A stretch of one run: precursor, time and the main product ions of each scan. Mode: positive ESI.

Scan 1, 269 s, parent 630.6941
main peaks [over 20%]: 89.0591, 133.0844, 144.0754, 166.0882, 177.1100, 188.1005, 210.1136, 221.1355, 232.1265, 628.6697, 629.0062. other peaks [up to 20%]: 102.0665, 124.0787, 146.0919, 155.0977, 199.1226, 254.1391, 276.1516.

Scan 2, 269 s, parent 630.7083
main peaks [over 20%]: 89.0571, 124.0764, 133.0815, 144.0722, 166.0847, 177.1062, 188.0972, 221.1308. other peaks [up to 20%]: 102.0643, 117.0873, 146.0890, 155.0935, 199.1183, 210.1094, 232.1211, 254.1333, 628.6570, 628.9925.

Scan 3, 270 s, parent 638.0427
main peaks [over 20%]: 89.0572, 124.0766, 133.0815, 155.0938, 177.1062. other peaks [up to 20%]: 80.0522, 87.0416, 102.0647, 144.0724, 146.0894, 166.0846, 168.1011, 188.0972, 199.1189, 210.1093, 221.1306, 232.1214, 265.1545.

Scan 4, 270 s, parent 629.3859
main peaks [over 20%]: 89.0573, 124.0762, 133.0813, 144.0720, 166.0846, 177.1062, 188.0969, 210.1093, 221.1302. other peaks [up to 20%]: 80.0523, 102.0645, 131.0664, 146.0884, 155.0938, 199.1190, 232.1214, 254.1343, 265.1538.

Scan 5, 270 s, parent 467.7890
main peaks [over 20%]: 73.0264, 80.0519, 89.0571, 102.0645, 124.0769, 133.0817, 177.1059. other peaks [up to 20%]: 87.0423, 111.0695, 117.0861, 131.0655, 137.0589, 144.0724, 146.0893, 155.0938, 166.0841, 221.1328.

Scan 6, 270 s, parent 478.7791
main peaks [over 20%]: 73.0267, 80.0521, 89.0570, 102.0644, 124.0769, 133.0814, 177.1063. other peaks [up to 20%]: 87.0411, 90.0603, 131.0648, 134.0847, 144.0718, 146.0888, 155.0951, 166.0848, 188.0958, 221.1306, 477.2384.

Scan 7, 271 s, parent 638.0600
main peaks [over 20%]: 89.0561, 124.0752, 133.0800, 155.0920, 177.1044. other peaks [up to 20%]: 80.0515, 87.0409, 102.0632, 131.0647, 144.0704, 146.0871, 166.0828, 168.0995, 188.0942, 199.1162, 210.1069, 221.1281, 265.1508.

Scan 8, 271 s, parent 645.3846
main peaks [over 20%]: 89.0560, 124.0753, 133.0800, 144.0705, 166.0825, 177.1042, 188.0952, 210.1074, 221.1283. other peaks [up to 20%]: 87.0408, 102.0628, 146.0875, 155.0919, 232.1186, 254.1301, 265.1522, 643.3279, 643.6630.

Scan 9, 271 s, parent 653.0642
main peaks [over 20%]: 89.0562, 124.0753, 133.0801, 155.0923, 177.1042, 221.1285. other peaks [up to 20%]: 80.0512, 87.0402, 102.0632, 144.0701, 146.0871, 166.0825, 168.0991, 188.0950, 199.1169, 210.1072, 232.1193, 265.1518.

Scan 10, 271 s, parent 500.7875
main peaks [over 20%]: 89.0561, 102.0635, 124.0752, 133.0801, 177.1044. other peaks [up to 20%]: 73.0258, 80.0514, 87.0404, 134.0834, 144.0705, 146.0872, 155.0917, 166.0828, 168.0990, 188.0954, 210.1069, 221.1282, 499.2476.

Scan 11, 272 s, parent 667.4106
main peaks [over 20%]: 89.0564, 124.0757, 133.0806, 155.0929, 177.1052, 221.1289. other peaks [up to 20%]: 80.0519, 87.0409, 102.0639, 131.0648, 144.0711, 146.0881, 166.0835, 175.0896, 188.0956, 199.1172, 210.1077, 265.1544.

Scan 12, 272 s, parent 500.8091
main peaks [over 20%]: 89.0565, 102.0637, 124.0760, 133.0808, 177.1053. other peaks [up to 20%]: 73.0259, 80.0516, 87.0412, 131.0643, 134.0843, 144.0714, 146.0876, 155.0926, 166.0831, 168.0996, 188.0956, 221.1296, 499.2491.

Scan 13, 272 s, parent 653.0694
main peaks [over 20%]: 89.0563, 102.0635, 124.0758, 133.0807, 155.0924, 177.1049, 221.1295. other peaks [up to 20%]: 80.0514, 87.0407, 144.0709, 146.0883, 166.0828, 168.0998, 188.0955, 199.1171, 210.1084, 232.1201, 265.1547.

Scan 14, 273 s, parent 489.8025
main peaks [over 20%]: 80.0518, 89.0569, 102.0637, 124.0756, 133.0808, 177.1053. other peaks [up to 20%]: 73.0264, 87.0411, 131.0664, 134.0848, 144.0712, 146.0880, 155.0915, 166.0829, 168.1020, 175.0875, 188.0976, 221.1302.

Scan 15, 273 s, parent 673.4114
main peaks [over 20%]: 89.0565, 133.0806, 144.0722, 166.0838, 177.1049, 188.0954, 210.1085, 221.1296. other peaks [up to 20%]: 102.0644, 124.0759, 146.0882, 155.0927, 199.1170, 232.1201, 243.1416, 254.1318, 265.1545, 276.1440.

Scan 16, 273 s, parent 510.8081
main peaks [over 20%]: 89.0567, 102.0639, 124.0759, 133.0809, 177.1054. other peaks [up to 20%]: 73.0263, 80.0516, 87.0412, 111.0686, 131.0643, 134.0834, 144.0712, 146.0882, 155.0929, 166.0834, 188.0953, 210.1070, 221.1297.

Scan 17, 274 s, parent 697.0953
main peaks [over 20%]: 89.0580, 124.0779, 133.0829, 155.0952, 177.1083, 221.1330. other peaks [up to 20%]: 87.0424, 102.0653, 144.0732, 146.0911, 166.0860, 188.0990, 199.1207, 210.1110, 232.1235, 243.1452, 254.1361, 265.1579.

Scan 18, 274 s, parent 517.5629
main peaks [over 20%]: 89.0582, 102.0653, 124.0778, 133.0830, 144.0732, 166.0862, 177.1080. other peaks [up to 20%]: 73.0272, 80.0525, 87.0423, 131.0671, 146.0906, 155.0950, 168.1023, 188.0987, 210.1107, 221.1335, 232.1252.

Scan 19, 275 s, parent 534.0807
main peaks [over 20%]: 89.0595, 102.0671, 124.0796, 133.0850, 177.1105. other peaks [up to 20%]: 73.0282, 80.0541, 87.0438, 134.0880, 144.0755, 146.0925, 155.0975, 166.0881, 168.1053, 188.1019, 199.1241, 210.1146, 221.1365.

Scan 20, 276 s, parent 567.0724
main peaks [over 20%]: 89.0592, 102.0670, 124.0797, 133.0848, 144.0757, 166.0889, 177.1106, 188.1014, 210.1147. other peaks [up to 20%]: 80.0545, 87.0434, 146.0926, 155.0980, 221.1364, 232.1272, 254.1400, 565.3022, 565.5540.

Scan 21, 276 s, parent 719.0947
main peaks [over 20%]: 89.0594, 124.0804, 133.0850, 144.0757, 166.0893, 177.1105, 188.1016, 210.1146, 221.1362. other peaks [up to 20%]: 87.0441, 102.0676, 117.0904, 146.0921, 155.0972, 175.0945, 199.1225, 232.1263, 254.1410.

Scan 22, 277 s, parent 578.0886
main peaks [over 20%]: 89.0600, 102.0675, 124.0806, 133.0860, 144.0768, 166.0897, 177.1120. other peaks [up to 20%]: 73.0288, 80.0548, 87.0444, 134.0893, 146.0933, 155.0991, 188.1028, 210.1160, 221.1378, 232.1290, 576.5646.

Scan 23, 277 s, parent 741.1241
main peaks [over 20%]: 89.0597, 133.0860, 155.0987, 177.1120, 221.1385. other peaks [up to 20%]: 102.0673, 124.0805, 131.0699, 144.0764, 146.0945, 166.0901, 168.1062, 175.0960, 188.1025, 199.1242, 232.1292, 265.1635, 309.1888.

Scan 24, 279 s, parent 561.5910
main peaks [over 20%]: 89.0554, 102.0630, 124.0742, 133.0792, 144.0689, 166.0814, 177.1032. other peaks [up to 20%]: 73.0252, 80.0509, 87.0398, 134.0824, 146.0866, 155.0915, 168.0983, 188.0937, 199.1158, 210.1080, 221.1264.

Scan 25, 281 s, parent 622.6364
main peaks [over 20%]: 89.0639, 102.0719, 124.0862, 133.0918, 146.1000, 155.1055, 177.1199. other peaks [up to 20%]: 73.0325, 80.0583, 87.0479, 131.0761, 144.0827, 166.0974, 168.1146, 188.1115, 199.1340, 221.1473, 232.1390.

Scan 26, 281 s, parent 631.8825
main peaks [over 20%]: 89.0637, 102.0722, 124.0862, 133.0917, 146.1000, 155.1061, 177.1196. other peaks [up to 20%]: 73.0323, 80.0585, 87.0483, 131.0759, 144.0832, 166.0974, 168.1140, 188.1111, 199.1335, 210.1260, 221.1476.

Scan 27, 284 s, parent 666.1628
main peaks [over 20%]: 89.0628, 102.0709, 124.0847, 133.0902, 146.0983, 155.1040, 177.1177, 221.1449. other peaks [up to 20%]: 80.0572, 87.0471, 117.0948, 131.0741, 144.0816, 168.1123, 175.1013, 199.1310, 243.1582, 265.1726.

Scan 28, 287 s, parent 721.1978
main peaks [over 20%]: 89.0635, 124.0852, 133.0909, 146.0995, 155.1051, 177.1190, 199.1328, 221.1467. other peaks [up to 20%]: 80.0580, 87.0481, 102.0720, 117.0956, 131.0759, 168.1135, 175.1030, 190.1277, 243.1607, 265.1745.

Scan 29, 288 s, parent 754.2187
main peaks [over 20%]: 89.0632, 102.0714, 124.0852, 133.0907, 146.0989, 155.1047, 177.1184, 199.1322, 221.1462. other peaks [up to 20%]: 87.0476, 117.0953, 131.0748, 168.1130, 175.1027, 190.1270, 243.1599, 265.1740, 309.2015.

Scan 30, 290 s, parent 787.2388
main peaks [over 20%]: 89.0608, 124.0818, 133.0871, 146.0953, 155.1005, 177.1134, 199.1268, 221.1407. other peaks [up to 20%]: 87.0452, 102.0689, 117.0918, 131.0712, 168.1083, 175.0976, 190.1218, 243.1533, 265.1663, 309.1925.

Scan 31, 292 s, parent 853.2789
main peaks [over 20%]: 89.0591, 133.0844, 146.0917, 155.0971, 177.1100, 199.1231, 221.1356, 243.1482, 265.1623. other peaks [up to 20%]: 87.0435, 102.0668, 117.0894, 124.0794, 168.1053, 175.0936, 190.1168, 309.1875, 353.2116.

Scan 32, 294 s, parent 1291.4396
main peaks [over 20%]: 133.0815, 177.1033, 221.1287, 265.1582, 309.1801, 1288.0437, 1288.3934, 1289.3695, 1289.7162. other peaks [up to 20%]: 175.0909, 243.1405, 353.2024, 485.2825, 529.3051, 749.4308, 1269.7122, 1288.7421, 1289.0474.

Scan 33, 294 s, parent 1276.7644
main peaks [over 20%]: 133.0816, 177.1047, 221.1336, 265.1543, 309.1804, 353.2074, 397.2246, 441.2521, 485.2758, 529.3035, 1273.3795, 1273.7184, 1274.7006, 1275.0312. other peaks [up to 20%]: 161.1118, 219.1152, 1274.0593, 1274.3488.

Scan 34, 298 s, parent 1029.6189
main peaks [over 20%]: 89.0599, 133.0847, 177.1103, 221.1374, 265.1626, 309.1852. other peaks [up to 20%]: 117.0896, 131.0716, 134.0875, 146.0931, 168.1038, 188.1018, 199.1219, 234.1467, 243.1499, 276.1548, 298.1642, 353.2172.

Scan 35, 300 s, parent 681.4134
main peaks [over 20%]: 89.0598, 102.0677, 124.0806, 133.0858, 144.0772, 146.0933, 166.0901, 177.1120, 221.1377. other peaks [up to 20%]: 80.0552, 87.0443, 155.0986, 168.1064, 188.1024, 199.1248, 210.1161, 232.1282, 254.1429.

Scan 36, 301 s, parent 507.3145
main peaks [over 20%]: 80.0552, 89.0611, 102.0677, 124.0812, 133.0862, 146.0952, 166.0889, 177.1121. other peaks [up to 20%]: 73.0288, 87.0456, 144.0774, 155.0996, 188.1017, 210.1155, 221.1407, 232.1307, 276.1599, 437.2351.

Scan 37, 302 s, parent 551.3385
main peaks [over 20%]: 73.0294, 80.0549, 89.0603, 102.0679, 124.0808, 133.0863, 177.1125. other peaks [up to 20%]: 87.0444, 134.0893, 144.0774, 146.0940, 155.0997, 166.0902, 168.1067, 188.1033, 210.1151, 221.1387, 232.1278.

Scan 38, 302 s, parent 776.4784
main peaks [over 20%]: 89.0601, 102.0677, 124.0803, 133.0854, 144.0773, 146.0941, 155.0992, 166.0909, 177.1122, 188.1025, 199.1251, 221.1380. other peaks [up to 20%]: 87.0449, 117.0922, 190.1197, 210.1163, 212.1325, 232.1285.

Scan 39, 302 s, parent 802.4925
main peaks [over 20%]: 89.0601, 102.0676, 117.0931, 124.0805, 133.0864, 144.0773, 155.1007, 177.1122, 188.1033, 221.1386. other peaks [up to 20%]: 87.0430, 166.0899, 199.1243, 219.1228, 232.1269, 243.1523, 265.1636, 309.1909.

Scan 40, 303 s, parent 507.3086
main peaks [over 20%]: 73.0282, 89.0598, 102.0681, 124.0808, 133.0858, 144.0771, 177.1134. other peaks [up to 20%]: 80.0551, 120.0807, 134.0893, 137.0638, 146.0907, 166.0901, 175.0913, 188.1044, 199.1233, 221.1389, 469.2524.

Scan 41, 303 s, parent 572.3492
main peaks [over 20%]: 89.0603, 102.0682, 124.0809, 133.0862, 144.0775, 146.0942, 177.1126. other peaks [up to 20%]: 73.0286, 80.0549, 87.0444, 131.0704, 134.0897, 155.0990, 166.0903, 168.1070, 188.1028, 210.1180, 221.1376.

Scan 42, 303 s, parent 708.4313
main peaks [over 20%]: 89.0606, 102.0680, 124.0807, 133.0865, 146.0935, 177.1124, 221.1385. other peaks [up to 20%]: 87.0447, 144.0773, 155.0995, 166.0908, 168.1077, 188.1024, 199.1245, 210.1167, 232.1287, 254.1432, 265.1642.

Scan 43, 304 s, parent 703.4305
main peaks [over 20%]: 89.0603, 102.0679, 124.0806, 133.0864, 146.0936, 177.1116, 221.1371. other peaks [up to 20%]: 80.0549, 144.0769, 155.0998, 166.0904, 168.1074, 188.1040, 199.1256, 210.1166, 232.1296, 254.1422, 265.1648.

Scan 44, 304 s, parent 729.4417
main peaks [over 20%]: 89.0607, 124.0813, 133.0861, 146.0939, 155.1000, 177.1127, 221.1365. other peaks [up to 20%]: 87.0448, 102.0677, 144.0773, 166.0897, 168.1064, 188.1041, 190.1210, 199.1262, 210.1181, 243.1524, 265.1641.

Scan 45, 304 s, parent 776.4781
main peaks [over 20%]: 89.0597, 117.0912, 124.0803, 133.0866, 144.0774, 146.0945, 166.0893, 177.1120, 188.1035, 199.1241, 210.1155. other peaks [up to 20%]: 102.0686, 155.0996, 168.1079, 190.1204, 221.1203, 221.1383, 243.1488.

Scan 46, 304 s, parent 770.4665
main peaks [over 20%]: 89.0605, 124.0800, 133.0854, 146.0948, 166.0898, 177.1127, 210.1172, 221.1386. other peaks [up to 20%]: 102.0681, 134.0904, 144.0759, 155.0985, 168.1059, 188.1025, 190.1208, 199.1254, 232.1288, 265.1572.

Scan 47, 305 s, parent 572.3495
main peaks [over 20%]: 89.0604, 102.0682, 124.0807, 133.0863, 144.0770, 146.0943, 166.0905, 177.1128. other peaks [up to 20%]: 73.0293, 80.0549, 87.0445, 131.0700, 155.0989, 168.1076, 188.1031, 210.1175, 221.1380, 254.1406.

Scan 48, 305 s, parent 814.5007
main peaks [over 20%]: 89.0595, 133.0862, 146.0928, 155.0985, 166.0900, 177.1123, 188.1055, 221.1396. other peaks [up to 20%]: 87.0454, 102.0674, 117.0898, 124.0799, 131.0713, 144.0780, 190.1206, 199.1240, 210.1181, 265.1660.

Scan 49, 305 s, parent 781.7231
main peaks [over 20%]: 89.0602, 124.0808, 133.0867, 146.0937, 155.0999, 166.0899, 168.1077, 177.1128, 210.1174, 221.1379. other peaks [up to 20%]: 87.0445, 102.0683, 117.0898, 144.0770, 175.0968, 188.1030, 199.1239, 232.1292.

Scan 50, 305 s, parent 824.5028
main peaks [over 20%]: 89.0612, 133.0864, 144.0766, 146.0955, 166.0904, 177.1125, 188.1031, 199.1269, 221.1382. other peaks [up to 20%]: 87.0447, 117.0913, 124.0814, 131.0695, 155.0972, 168.1074, 210.1148, 232.1286, 265.1689.

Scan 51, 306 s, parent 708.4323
main peaks [over 20%]: 89.0602, 102.0679, 124.0808, 133.0864, 144.0764, 146.0936, 166.0903, 177.1120, 221.1375. other peaks [up to 20%]: 87.0442, 117.0911, 155.0994, 168.1069, 175.0959, 188.1036, 199.1255, 210.1167, 232.1299.

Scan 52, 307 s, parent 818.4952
main peaks [over 20%]: 89.0600, 102.0673, 124.0810, 133.0865, 146.0941, 177.1123, 221.1357. other peaks [up to 20%]: 73.0289, 73.0653, 87.0454, 113.0609, 155.0995, 166.0910, 168.1079, 188.1042, 199.1266, 265.1661, 309.1884.

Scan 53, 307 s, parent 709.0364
main peaks [over 20%]: 89.0600, 102.0678, 124.0811, 133.0865, 144.0775, 146.0945, 177.1126, 221.1393. other peaks [up to 20%]: 73.0294, 87.0453, 117.0916, 155.1004, 166.0905, 168.1083, 188.1036, 199.1252, 210.1168, 254.1423.

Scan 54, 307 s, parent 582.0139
main peaks [over 20%]: 89.0601, 102.0674, 124.0811, 133.0862, 144.0769, 146.0944, 177.1122. other peaks [up to 20%]: 73.0287, 80.0550, 87.0446, 131.0704, 155.0988, 166.0894, 168.1073, 188.1050, 199.1268, 210.1184, 221.1372.

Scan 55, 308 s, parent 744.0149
main peaks [over 20%]: 89.0603, 102.0684, 124.0812, 133.0860, 146.0935, 155.0995, 166.0909, 168.1071, 177.1129, 221.1392. other peaks [up to 20%]: 80.0554, 117.0923, 144.0772, 175.0947, 188.1043, 199.1253, 210.1166, 265.1645.

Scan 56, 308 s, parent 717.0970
main peaks [over 20%]: 89.0604, 102.0677, 124.0814, 133.0864, 144.0778, 146.0939, 155.0996, 166.0908, 168.1068, 177.1125, 188.1026, 221.1380. other peaks [up to 20%]: 87.0438, 190.1213, 199.1257, 210.1183, 232.1284, 265.1642.

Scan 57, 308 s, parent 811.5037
main peaks [over 20%]: 89.0610, 102.0687, 124.0808, 133.0851, 146.0948, 166.0896, 177.1124, 199.1248, 221.1388. other peaks [up to 20%]: 80.0557, 87.0429, 144.0769, 155.1003, 168.1075, 188.1028, 232.1273, 243.1489, 254.1440.

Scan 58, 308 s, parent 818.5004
main peaks [over 20%]: 89.0603, 102.0675, 124.0802, 133.0865, 146.0950, 166.0909, 177.1116, 221.1389. other peaks [up to 20%]: 87.0445, 113.0605, 134.0894, 155.0978, 168.1058, 188.1040, 199.1276, 210.1173, 232.1303, 265.1627.

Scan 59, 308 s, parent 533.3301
main peaks [over 20%]: 89.0604, 102.0677, 124.0803, 133.0865, 144.0766, 177.1124. other peaks [up to 20%]: 73.0285, 80.0563, 117.0909, 131.0695, 146.0938, 155.0990, 166.0913, 168.1068, 188.1040, 190.1167, 210.1145, 221.1375.

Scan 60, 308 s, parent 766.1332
main peaks [over 20%]: 89.0603, 102.0686, 124.0812, 133.0866, 146.0945, 177.1123. other peaks [up to 20%]: 87.0451, 144.0784, 155.1001, 166.0895, 168.1079, 188.1054, 199.1252, 210.1159, 221.1384, 254.1437, 265.1613, 309.1923.

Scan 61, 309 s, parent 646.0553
main peaks [over 20%]: 89.0602, 102.0676, 124.0807, 133.0861, 146.0939, 177.1123. other peaks [up to 20%]: 80.0551, 87.0449, 144.0772, 155.0996, 166.0898, 168.1067, 188.1034, 210.1154, 221.1389, 232.1296, 265.1647, 644.0146.

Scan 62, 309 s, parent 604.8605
main peaks [over 20%]: 89.0603, 102.0677, 124.0806, 133.0861, 144.0775, 146.0941, 166.0898, 177.1124. other peaks [up to 20%]: 73.0293, 80.0555, 87.0440, 131.0697, 155.0991, 168.1073, 188.1035, 210.1161, 221.1379, 254.1446.

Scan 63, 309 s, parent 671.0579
main peaks [over 20%]: 89.0603, 102.0679, 124.0811, 133.0864, 146.0943, 155.0992, 166.0911, 177.1126, 221.1388. other peaks [up to 20%]: 73.0288, 80.0545, 87.0448, 144.0773, 168.1069, 188.1037, 199.1261, 210.1166, 232.1293.

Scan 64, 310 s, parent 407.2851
main peaks [over 20%]: 105.0697, 107.0858, 145.1019, 147.1180, 157.1026, 159.1172, 171.1189, 197.1319, 199.1486, 211.1487, 213.1642, 214.1645, 225.1662, 243.1386, 307.2410, 335.2372, 353.2481, 354.2512.

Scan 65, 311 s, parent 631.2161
main peaks [over 20%]: 89.0604, 102.0678, 124.0808, 133.0863, 177.1121. other peaks [up to 20%]: 73.0285, 80.0550, 87.0445, 144.0769, 146.0939, 155.0988, 166.0900, 168.1064, 188.1036, 210.1171, 221.1388, 232.1296, 254.1407.

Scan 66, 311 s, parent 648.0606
main peaks [over 20%]: 89.0602, 102.0684, 124.0809, 133.0860, 146.0941, 177.1124, 221.1378. other peaks [up to 20%]: 73.0290, 80.0554, 87.0447, 144.0776, 155.0996, 166.0901, 168.1073, 188.1038, 190.1207, 210.1161, 265.1634.

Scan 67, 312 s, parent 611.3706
main peaks [over 20%]: 89.0603, 102.0681, 124.0812, 133.0861, 146.0935, 177.1130. other peaks [up to 20%]: 73.0291, 80.0557, 87.0443, 144.0766, 155.1000, 166.0906, 168.1075, 188.1043, 210.1172, 221.1392, 232.1293, 254.1418.

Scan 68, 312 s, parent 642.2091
main peaks [over 20%]: 89.0603, 102.0675, 124.0811, 133.0861, 144.0771, 146.0940, 166.0898, 177.1126. other peaks [up to 20%]: 73.0293, 80.0551, 87.0446, 117.0920, 155.0997, 168.1082, 188.1028, 199.1250, 210.1162, 221.1374.

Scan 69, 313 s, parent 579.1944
main peaks [over 20%]: 89.0601, 102.0673, 124.0811, 133.0860, 144.0760, 146.0942, 166.0901, 177.1119. other peaks [up to 20%]: 73.0292, 80.0550, 87.0448, 117.0913, 155.0997, 168.1064, 188.1046, 210.1162, 221.1390, 254.1426.

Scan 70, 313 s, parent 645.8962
main peaks [over 20%]: 73.0289, 80.0549, 89.0601, 102.0684, 124.0810, 133.0863, 177.1122. other peaks [up to 20%]: 87.0449, 113.0602, 144.0767, 146.0936, 155.0987, 166.0911, 168.1080, 188.1029, 190.1192, 221.1388, 437.2335.

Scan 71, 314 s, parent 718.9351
main peaks [over 20%]: 87.0444, 89.0602, 102.0685, 124.0810, 133.0858, 144.0772, 146.0941, 177.1121, 221.1383. other peaks [up to 20%]: 80.0552, 117.0915, 155.0999, 166.0902, 168.1075, 188.1031, 190.1201, 199.1251, 243.1505.

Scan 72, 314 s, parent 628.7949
main peaks [over 20%]: 89.0605, 102.0680, 124.0809, 133.0865, 146.0943, 166.0907, 177.1122. other peaks [up to 20%]: 73.0291, 80.0547, 87.0442, 144.0770, 155.0995, 168.1085, 188.1035, 210.1155, 221.1369, 232.1314, 265.1626.

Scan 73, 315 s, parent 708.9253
main peaks [over 20%]: 73.0292, 89.0601, 102.0682, 124.0809, 133.0860, 144.0773, 146.0943, 177.1121. other peaks [up to 20%]: 80.0548, 87.0448, 117.0909, 134.0896, 155.0995, 166.0925, 168.1072, 188.1033, 210.1161, 221.1390.

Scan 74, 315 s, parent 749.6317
main peaks [over 20%]: 87.0445, 89.0602, 102.0683, 124.0808, 133.0862, 144.0775, 146.0934, 166.0902, 177.1117. other peaks [up to 20%]: 73.0292, 80.0560, 117.0908, 134.0896, 155.1003, 168.1049, 188.1042, 190.1197, 221.1352.

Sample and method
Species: Homo sapiens
Instrument: maXis
This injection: material: feces; clinical group: Crohn's disease
Study: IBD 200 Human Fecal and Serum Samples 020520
